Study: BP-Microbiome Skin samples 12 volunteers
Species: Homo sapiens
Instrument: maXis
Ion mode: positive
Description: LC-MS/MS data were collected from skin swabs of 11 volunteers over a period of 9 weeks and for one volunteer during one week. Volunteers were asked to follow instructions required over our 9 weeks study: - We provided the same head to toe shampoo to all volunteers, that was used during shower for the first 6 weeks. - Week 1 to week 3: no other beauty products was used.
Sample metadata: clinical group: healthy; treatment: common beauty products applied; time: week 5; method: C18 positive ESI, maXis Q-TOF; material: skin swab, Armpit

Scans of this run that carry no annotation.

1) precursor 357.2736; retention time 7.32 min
-----
(117.0911 100.0);
(175.1338 36.2);
(115.1135 28.4);
(291.2275 20.1);
(355.2836 20.1);
(115.0768 19.9);
(173.1524 17.7);
(338.3484 17.7);
(231.1585 15.9);
(175.0943 14.3);
(233.1687 14.3);
(112.1212 14.1);
(163.0917 14.1);
(295.2665 14.1)
-----

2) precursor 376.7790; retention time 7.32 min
-----
(115.1119 100.0);
(185.1379 51.5);
(208.0734 41.5);
(347.7213 40.9);
(372.2561 39.8);
(173.1526 38.6);
(261.1541 38.6);
(371.2443 36.3);
(118.1119 35.7);
(192.1077 35.7);
(277.9868 35.1);
(81.0321 33.3);
(116.1155 30.4);
(231.2009 29.8)
-----

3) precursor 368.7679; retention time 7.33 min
-----
(81.0303 100.0);
(115.1138 56.7);
(175.1338 50.2);
(159.1340 36.8);
(116.1198 35.8);
(133.0830 32.3);
(214.1474 32.3);
(183.0638 30.8);
(115.1333 29.3);
(117.0889 29.3);
(176.1349 28.9);
(367.2602 25.9);
(168.0436 24.9);
(173.1549 24.9)
-----

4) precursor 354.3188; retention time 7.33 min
-----
(354.3173 100.0);
(117.0913 92.9);
(331.3060 92.9);
(240.2312 70.8);
(184.0819 58.4);
(131.0885 56.6);
(224.8939 55.8);
(195.2254 52.2);
(117.0728 49.6);
(129.0774 49.6);
(173.1494 48.7);
(77.0052 46.9);
(175.0312 46.9);
(173.1140 44.2)
-----

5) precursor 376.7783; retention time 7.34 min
-----
(115.1120 100.0);
(347.1730 79.6);
(185.1329 76.7);
(134.0226 65.0);
(214.1591 64.1);
(117.0921 63.1);
(243.8280 63.1);
(173.1591 62.2);
(369.2859 57.3);
(116.1177 55.3);
(289.1265 55.3);
(371.2444 55.3);
(375.2154 55.3);
(203.1140 54.3)
-----

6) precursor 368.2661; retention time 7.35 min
-----
(173.1533 100.0);
(117.0891 55.3);
(81.0315 53.2);
(233.1819 51.1);
(292.2140 39.4);
(174.1513 38.3);
(349.2578 37.2);
(101.0886 35.1);
(140.0799 35.1);
(115.1101 31.4);
(349.2838 30.9);
(160.1400 29.8);
(313.2221 29.8);
(231.1948 28.7)
-----

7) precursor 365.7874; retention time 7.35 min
-----
(175.1311 100.0);
(173.1567 95.0);
(115.1112 93.8);
(81.0294 71.5);
(231.1901 57.5);
(100.9308 44.7);
(117.0923 38.5);
(185.1370 36.9);
(233.1698 36.9);
(115.0768 33.5);
(291.2238 33.5);
(307.1513 31.8);
(349.2540 29.1);
(116.1198 28.5)
-----

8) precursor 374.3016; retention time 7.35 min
-----
(133.0899 100.0);
(301.1572 88.9);
(101.0952 87.6);
(81.0285 83.9);
(115.1085 81.5);
(348.2888 80.2);
(291.2701 77.8);
(311.2340 76.6);
(237.1081 75.3);
(124.0237 71.6);
(333.1465 70.4);
(350.2578 70.4);
(204.0926 64.2);
(364.6782 64.2)
-----

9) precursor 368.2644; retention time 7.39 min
-----
(173.1567 100.0);
(273.1660 40.1);
(289.2350 37.6);
(175.1367 36.4);
(152.1057 34.0);
(323.8372 33.3);
(231.1917 32.7);
(286.3046 32.7);
(109.1003 32.1);
(255.1627 32.1);
(351.2299 32.1);
(81.0313 31.5);
(283.0579 31.5);
(285.0614 29.0)
-----

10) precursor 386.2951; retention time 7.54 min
-----
(117.0910 100.0);
(175.1338 59.9);
(115.1122 41.3);
(101.0957 35.6);
(173.1534 27.0);
(233.1754 25.9);
(99.0790 20.9);
(115.0733 20.7);
(384.1947 19.9);
(118.0939 19.3);
(97.0675 14.5);
(108.0851 13.5);
(308.2567 13.3);
(85.9523 12.4)
-----

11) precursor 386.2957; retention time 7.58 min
-----
(117.0909 100.0);
(175.1357 32.7);
(233.1744 26.7);
(115.1116 26.5);
(173.1544 10.9);
(118.0934 9.3);
(291.2159 7.6);
(157.1241 6.3);
(368.3935 6.0);
(176.1349 4.8);
(115.0757 4.7);
(309.2193 4.3);
(75.0431 4.1);
(173.1233 3.9)
-----

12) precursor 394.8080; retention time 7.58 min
-----
(117.0910 100.0);
(115.1118 73.4);
(173.1527 61.1);
(233.1787 35.3);
(175.1327 32.9);
(231.1972 25.4);
(81.0297 23.6);
(101.0963 17.3);
(116.1160 14.9);
(234.1755 12.5);
(193.1423 12.1);
(185.1347 11.8);
(291.2172 9.8);
(215.1216 9.7)
-----

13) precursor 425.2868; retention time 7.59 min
-----
(425.2872 100.0);
(190.0824 4.0);
(108.0851 3.5);
(133.1059 3.5);
(209.0294 3.5);
(107.0810 3.2);
(406.3476 3.2);
(135.1225 3.2);
(339.8999 3.0);
(226.9496 2.9);
(104.9930 2.8);
(414.2558 2.8);
(265.8459 2.7);
(368.1254 2.5)
-----

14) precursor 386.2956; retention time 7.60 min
-----
(117.0916 100.0);
(175.1332 53.8);
(115.1116 27.6);
(233.1748 19.3);
(173.1525 14.0);
(99.0812 12.5);
(349.2577 9.9);
(115.0757 9.5);
(368.3836 7.7);
(118.0934 7.7);
(291.2176 7.3);
(97.1014 6.0);
(367.2759 5.6);
(108.0859 4.9)
-----

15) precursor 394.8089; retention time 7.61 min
-----
(173.1523 100.0);
(117.0907 59.6);
(115.1111 56.5);
(175.1333 30.2);
(231.1937 27.6);
(101.0975 26.8);
(291.2201 26.8);
(233.1764 23.4);
(81.0335 21.7);
(185.1308 18.5);
(215.1231 14.1);
(174.1576 13.2);
(313.1930 13.0);
(309.2260 12.3)
-----

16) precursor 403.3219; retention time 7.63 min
-----
(171.1377 100.0);
(173.1537 94.8);
(231.1990 46.4);
(115.1115 45.2);
(117.0915 42.9);
(172.1405 39.0);
(185.1356 32.5);
(233.1740 29.0);
(349.2581 22.6);
(81.0465 19.1);
(274.0044 18.9);
(359.2552 18.4);
(169.0271 17.9);
(203.1681 17.4)
-----

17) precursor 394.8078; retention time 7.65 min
-----
(173.1537 100.0);
(117.0913 51.5);
(115.1121 44.3);
(115.0742 29.8);
(289.2341 22.7);
(81.0308 19.7);
(185.1336 18.4);
(291.2144 17.4);
(233.1747 17.1);
(371.2419 15.3);
(174.1532 15.1);
(231.1921 14.5);
(175.1336 13.5);
(175.0366 12.7)
-----

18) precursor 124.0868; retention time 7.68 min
-----
(124.0870 100.0);
(99.0246 3.9)
-----

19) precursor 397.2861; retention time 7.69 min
-----
(185.1353 100.0);
(81.0295 92.2);
(173.1617 90.9);
(115.1152 89.6);
(162.0526 80.5);
(305.2417 76.6);
(133.0876 74.0);
(296.2888 74.0);
(379.2984 74.0);
(175.1260 70.1);
(262.0545 68.8);
(117.0897 63.6);
(226.9557 63.6);
(326.8020 63.6)
-----

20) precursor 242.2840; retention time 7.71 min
-----
(207.0997 100.0);
(197.1495 34.1)
-----

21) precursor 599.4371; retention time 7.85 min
-----
(117.0897 100.0);
(599.4311 44.7);
(291.2126 35.1);
(351.3042 33.0);
(592.9271 32.4);
(247.0889 31.9);
(258.9201 31.4);
(173.0959 30.9);
(477.0730 29.2);
(89.0594 28.7);
(216.9318 28.2);
(496.4218 28.2);
(563.3525 28.2);
(351.1813 26.1)
-----

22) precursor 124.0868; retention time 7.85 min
-----
(124.0873 100.0);
(123.9632 18.9);
(124.0351 15.4);
(123.0878 12.0)
-----

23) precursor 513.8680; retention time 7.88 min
-----
(157.1209 100.0);
(99.0803 80.0);
(206.1415 36.4);
(117.0931 31.0);
(371.2411 30.5);
(215.1638 24.1);
(175.1321 21.1);
(264.1838 19.7);
(133.0875 17.3);
(157.1479 17.3);
(177.1182 17.0);
(158.1206 16.6);
(97.0672 16.3);
(513.8674 16.2)
-----

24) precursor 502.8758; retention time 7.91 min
-----
(157.1218 100.0);
(117.0920 40.6);
(175.1333 35.0);
(99.0806 32.9);
(177.1170 31.4);
(215.1629 27.9);
(81.0313 26.6);
(206.1373 26.4);
(233.1779 24.1);
(115.0748 20.1);
(291.2177 17.6);
(235.1582 16.4);
(251.1824 11.2);
(389.2925 11.1)
-----

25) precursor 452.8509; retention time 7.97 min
-----
(115.1121 100.0);
(117.0907 92.2);
(173.1542 74.1);
(175.1337 48.3);
(81.0297 37.1);
(231.1951 33.4);
(233.1745 33.3);
(214.1563 15.4);
(232.1956 13.6);
(101.0964 13.4);
(291.2153 12.6);
(251.1882 11.8);
(371.2389 11.7);
(159.1381 11.6)
-----

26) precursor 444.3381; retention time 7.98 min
-----
(117.0915 100.0);
(175.1325 74.2);
(115.1116 71.6);
(233.1747 44.8);
(173.1546 35.7);
(291.2173 13.3);
(99.0809 10.9);
(115.0772 9.5);
(118.0934 9.4);
(135.0988 8.8);
(234.1787 8.8);
(101.0977 7.7);
(176.1397 6.3);
(116.1134 6.0)
-----

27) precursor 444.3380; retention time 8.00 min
-----
(117.0916 100.0);
(115.1120 45.2);
(175.1336 45.1);
(173.1546 24.1);
(233.1750 20.9);
(115.0758 8.5);
(101.0962 7.1);
(291.2177 7.0);
(99.0796 5.0);
(176.1372 4.6);
(118.0948 4.3);
(349.2578 3.8);
(234.1770 3.8);
(174.1524 3.7)
-----

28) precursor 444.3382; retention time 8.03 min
-----
(117.0912 100.0);
(115.1124 60.6);
(175.1332 56.3);
(173.1535 25.7);
(233.1759 22.0);
(101.0950 9.4);
(115.0754 7.4);
(291.2177 7.0);
(118.0945 6.6);
(116.1148 6.4);
(176.1367 5.2);
(99.0801 5.1);
(234.1797 5.0);
(349.2591 4.1)
-----

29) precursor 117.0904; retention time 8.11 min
-----
(116.0706 100.0)
-----

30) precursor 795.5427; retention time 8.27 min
-----
(449.8963 100.0);
(793.5755 61.8);
(792.5912 48.8);
(175.1296 47.1);
(409.2788 45.9);
(305.8780 43.5);
(235.1595 42.4);
(563.3669 42.4);
(166.1321 40.0);
(108.0832 38.8);
(115.0791 38.8);
(389.2452 38.8);
(501.3060 38.8);
(355.2687 38.2)
-----

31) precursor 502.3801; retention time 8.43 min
-----
(117.0915 100.0);
(175.1343 63.2);
(115.1118 53.7);
(173.1539 40.4);
(233.1757 28.1);
(291.2176 11.6);
(101.0963 9.1);
(115.0762 6.8);
(118.0942 6.5);
(99.0795 5.0);
(176.1376 4.5);
(234.1783 4.4);
(174.1560 4.3);
(116.1157 4.3)
-----

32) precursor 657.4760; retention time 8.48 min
-----
(524.3520 100.0);
(132.0988 59.0);
(117.0911 55.6);
(316.1809 49.6);
(200.8624 48.7);
(523.8475 48.7);
(307.0992 46.1);
(541.3163 46.1);
(524.8598 45.3);
(602.3986 44.4);
(175.1342 43.6);
(641.2974 43.6);
(233.1692 41.9);
(379.2579 41.9)
-----

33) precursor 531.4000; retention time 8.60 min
-----
(117.0910 100.0);
(115.1116 59.4);
(175.1331 52.7);
(173.1542 46.6);
(233.1760 23.9);
(291.2169 8.5);
(101.0961 8.4);
(99.0795 7.4);
(176.1357 7.3);
(118.0941 6.6);
(115.0759 5.4);
(174.1566 5.2);
(159.1374 4.9);
(231.1949 4.6)
-----

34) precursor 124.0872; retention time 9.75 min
-----
(124.0862 100.0);
(83.0579 8.6)
-----

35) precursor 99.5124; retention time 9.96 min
-----
(88.0041 100.0);
(97.0093 87.3);
(98.0065 39.7);
(89.0029 34.2);
(74.9364 25.5);
(90.0114 22.9);
(79.0000 18.6);
(94.9450 18.3);
(87.0024 16.8);
(88.0209 16.2);
(96.9859 16.2)
-----

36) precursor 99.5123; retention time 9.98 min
-----
(97.0126 100.0);
(87.0060 78.5);
(96.0091 68.8);
(98.0084 47.3);
(88.0270 44.1);
(89.9057 18.3)
-----

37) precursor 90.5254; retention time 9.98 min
-----
(88.0233 100.0);
(87.0034 47.2);
(88.0038 45.2);
(79.0160 32.0);
(77.9992 27.2);
(88.9883 26.8);
(89.0164 25.6);
(80.9033 17.2);
(80.9337 4.4)
-----

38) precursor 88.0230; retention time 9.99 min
-----
(86.0095 100.0);
(77.0017 74.7);
(78.0010 69.3);
(76.9807 49.3)
-----

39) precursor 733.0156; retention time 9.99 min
-----
(173.1523 100.0);
(251.1550 94.7);
(115.1179 92.1);
(729.9831 85.5);
(724.4991 84.2);
(405.2264 77.6);
(133.0830 76.3);
(289.2407 76.3);
(305.8636 75.0);
(637.1755 75.0);
(689.9910 75.0);
(117.0926 73.7);
(272.1710 73.7);
(675.5098 73.7)
-----

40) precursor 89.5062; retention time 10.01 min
-----
(87.0038 100.0);
(77.9977 8.9);
(79.0179 3.4);
(86.0064 3.1);
(88.0042 2.0);
(82.9967 1.8);
(76.0036 1.7);
(81.9976 1.5);
(83.9951 1.5);
(86.9095 1.4)
-----

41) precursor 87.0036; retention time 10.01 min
-----
(87.0028 100.0);
(77.9983 22.4)
-----
